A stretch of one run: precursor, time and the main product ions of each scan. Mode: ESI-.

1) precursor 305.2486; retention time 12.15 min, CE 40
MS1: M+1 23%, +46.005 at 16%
61.9870 6
79.9561 24
301.7992 9
305.2489 100

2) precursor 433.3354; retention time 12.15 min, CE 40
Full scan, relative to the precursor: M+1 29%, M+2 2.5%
59.0125 100
206.0795 2
289.7501 3
301.8036 3
383.9183 3
397.7385 3
421.1764 3

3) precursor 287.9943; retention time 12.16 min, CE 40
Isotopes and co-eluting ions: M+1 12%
59.0126 100
115.9198 3
158.9384 6
203.9731 7
227.9735 6

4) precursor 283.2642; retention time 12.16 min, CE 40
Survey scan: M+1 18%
150.9823 1
233.8253 1
283.2640 100

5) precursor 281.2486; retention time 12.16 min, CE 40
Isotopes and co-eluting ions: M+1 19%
217.1701 1
281.2484 100

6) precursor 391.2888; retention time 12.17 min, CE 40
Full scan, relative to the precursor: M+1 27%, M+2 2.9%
59.0125 100

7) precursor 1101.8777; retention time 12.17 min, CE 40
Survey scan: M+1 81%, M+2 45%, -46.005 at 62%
211.1251 6
301.7949 10
1041.8540 10
1055.8752 100

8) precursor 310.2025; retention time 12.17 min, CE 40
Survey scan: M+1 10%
66.0430 5
96.9590 21
98.0236 100
229.9556 6
248.2023 11
266.2119 22
289.3013 5
301.8027 8

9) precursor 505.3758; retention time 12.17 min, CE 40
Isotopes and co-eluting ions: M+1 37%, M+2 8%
59.0125 100
445.3534 8

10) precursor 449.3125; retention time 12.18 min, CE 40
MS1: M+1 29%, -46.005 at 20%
62.0517 44
95.8597 43
171.9457 42
297.7806 41
301.7956 100
302.7092 46
319.8934 41
357.2713 48

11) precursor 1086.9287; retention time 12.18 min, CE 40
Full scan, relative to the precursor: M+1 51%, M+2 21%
97.5332 81
105.6017 88
248.8259 100

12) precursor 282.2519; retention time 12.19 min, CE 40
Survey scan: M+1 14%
166.0152 2
282.2520 100

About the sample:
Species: Homo sapiens; Rickettsia parkeri
Instrument: Thermo Q Exactive HF hybrid Orbitrap
Run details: time: 4 days; strain: A549; material: A549 cells; treatment: Rickettsia parkeri infection
Title: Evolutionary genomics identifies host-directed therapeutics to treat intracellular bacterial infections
